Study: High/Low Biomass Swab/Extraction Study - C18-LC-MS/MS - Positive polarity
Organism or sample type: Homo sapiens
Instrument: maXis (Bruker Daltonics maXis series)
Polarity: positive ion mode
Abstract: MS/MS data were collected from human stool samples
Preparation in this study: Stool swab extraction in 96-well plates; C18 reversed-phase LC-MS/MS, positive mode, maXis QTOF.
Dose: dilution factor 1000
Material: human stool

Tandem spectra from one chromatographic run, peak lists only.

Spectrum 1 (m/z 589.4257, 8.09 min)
strong (>30%): 589.4272
medium (5-30%): 101.0617 135.0060 138.0489 148.9833 160.0223 166.9126 171.1201 172.0982 177.1061 250.0195 254.1005 258.1761 260.9466 263.0833 305.9234 309.2147 311.2604 313.2232 337.1053 368.8439 370.0782 375.2014 376.7794 392.8165 399.9765 407.1651 453.8533 469.1204 487.5898 532.1958 548.3405
weak (<5%): 130.0899 254.7981 404.9058 459.1329

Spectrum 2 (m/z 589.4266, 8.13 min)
strong (>30%): 589.4294
medium (5-30%): 153.0213 158.0842 163.0289 172.0992 178.1128 186.1124 196.8650 218.0970 228.1452 233.1419 237.1108 258.9241 267.0124 268.1245 270.9019 280.9702 285.1880 295.8852 298.9056 321.0150 324.8913 325.2784 337.9558 344.2009 350.9574 380.7204 387.9695 409.8250 429.1397 456.9375 466.1198 473.0728 536.9300 586.6430 587.3859

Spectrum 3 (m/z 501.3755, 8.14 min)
strong (>30%): 501.3752
medium (5-30%): 82.9472 87.0451 101.0597 170.0815 172.0957 203.1116 254.1048 311.8806
weak (<5%): 138.0232 151.1140 163.1482 172.0107 178.9974 179.0214 188.1139 197.0798 230.9705 238.9879 255.1060 273.1446 292.0133 295.1949 299.1943 312.2494 325.2784 327.1023 328.8737 335.1148 341.2199 344.0054 373.1094 378.3346 410.3161 433.2219 437.1247

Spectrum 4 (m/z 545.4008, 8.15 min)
strong (>30%): 545.4014
medium (5-30%): 110.9410 111.0457 114.0893 120.0319 150.0699 171.0863 172.0997 178.8857 181.9458 186.1154 189.1022 190.9191 210.0797 214.0585 232.8445 254.1001 262.9027 271.9926 281.2135 287.1890 310.9089 314.1950 317.1018 332.9312 341.2309 351.9488 360.7979 364.7889 370.9506 382.9268 425.1624 427.2350 437.1413 444.6675 543.3684

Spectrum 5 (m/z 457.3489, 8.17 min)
strong (>30%): 457.3474
medium (5-30%): 107.9668 113.0596 121.0969 130.0852 147.0530 158.9576 172.0947 175.0878 177.1348 180.8827 186.1123 225.1193 226.1030 266.0612 273.1509 274.1408 276.9259 281.1866 295.2014 295.8439 297.2372 302.9482 307.9955 321.2058 337.1958 340.9002 341.1205 389.1173 391.1788 397.3961 402.3015 418.1652 423.2009 455.1862 455.2754

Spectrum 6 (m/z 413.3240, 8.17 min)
strong (>30%): 413.3237
medium (5-30%): 87.0469 108.0928 121.0992 136.0728 136.9648 167.0383 172.0975 181.1046 182.1039 186.1131 191.1470 201.1331 222.0576 224.1294 228.1030 252.8911 253.1409 255.2074 256.0815 259.0519 270.0875 287.1821 293.0127 295.1844 301.1056 313.2159 337.2286 343.2460 348.9452 349.2238 357.1065 371.0997 372.1736 373.2551 411.2505

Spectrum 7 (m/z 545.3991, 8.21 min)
strong (>30%): 545.4005
medium (5-30%): 149.1216 172.1009 174.1054 188.0784 188.9245 190.8421 194.0827 239.8645 240.0832 259.1192 264.0805 267.1682 279.0241 280.8435 302.1243 305.9372 317.2505 325.1026 328.8232 330.1728 333.1524 341.0546 351.0765 364.2992 390.8174 404.7456 406.2108 424.8918 426.7542 436.2563 441.1113 481.2714 484.1017 536.8423 543.3956

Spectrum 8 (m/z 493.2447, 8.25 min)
strong (>30%): 493.2454
weak (<5%): 96.9181 103.0765 130.0808 132.0061 148.9833 149.0221 158.0768 158.9202 183.0389 190.1085 198.0831 201.0685 206.9603 212.0865 226.1379 247.1235 250.1485 253.0748 253.1855 264.1873 265.1090 291.8877 297.9338 316.9391 328.8738 374.2509 376.8630 378.3303 379.3215 384.3053 420.9877 421.3385 432.2465 443.1933 490.3110

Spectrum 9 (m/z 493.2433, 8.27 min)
strong (>30%): 493.2432
medium (5-30%): 107.9731 172.0974 173.0996 264.9115 337.1121 367.7897 425.2917
weak (<5%): 130.0876 139.0504 153.0705 158.0792 158.9678 162.9977 182.0987 197.1273 206.9889 216.0029 226.1019 238.9173 249.1119 266.2073 286.0582 300.1269 310.7679 339.8882 356.2658 363.8176 371.1153 385.9984 403.4070 434.1952 435.2065 437.2286 464.2417 491.2941

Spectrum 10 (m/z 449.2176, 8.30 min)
strong (>30%): 449.2176
weak (<5%): 85.0681 137.1325 140.9015 145.0504 150.1016 153.0754 163.0619 169.0512 172.0967 203.1740 222.8999 234.8326 244.1137 250.1170 255.0012 255.0711 256.9956 262.8898 266.1328 281.0969 298.8815 305.0270 306.7785 309.1972 345.1753 346.1289 360.1888 365.2220 387.3315 390.2282 391.2145 392.2769 393.3920 407.2253 410.1591

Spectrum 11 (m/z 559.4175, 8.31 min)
strong (>30%): 559.4162
medium (5-30%): 101.0597 134.0905 172.0951 173.0186 186.1138 198.8573 199.9705 202.8709 204.1017 211.0702 212.0997 223.2086 224.0292 255.0743 258.0292 269.1411 271.1342 277.0320 287.1217 303.0754 312.0457 324.0355 333.2722 360.0280 379.1278 381.8228 385.2645 400.8207 413.2934 419.2069 435.3517 449.1518 459.0605 508.0098 556.3579

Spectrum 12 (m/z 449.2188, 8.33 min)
strong (>30%): 449.2184
weak (<5%): 103.0763 120.9856 121.1016 134.0400 149.0222 149.0586 162.0811 166.1174 175.1117 182.0935 194.9202 194.9452 196.9879 198.9599 204.0292 211.1484 228.0313 236.9549 236.9824 245.9094 250.1171 254.8745 258.1252 261.1074 269.8103 279.1340 298.9780 313.2094 341.2348 350.1611 364.3717 373.9550 384.8474 409.2313 434.4068
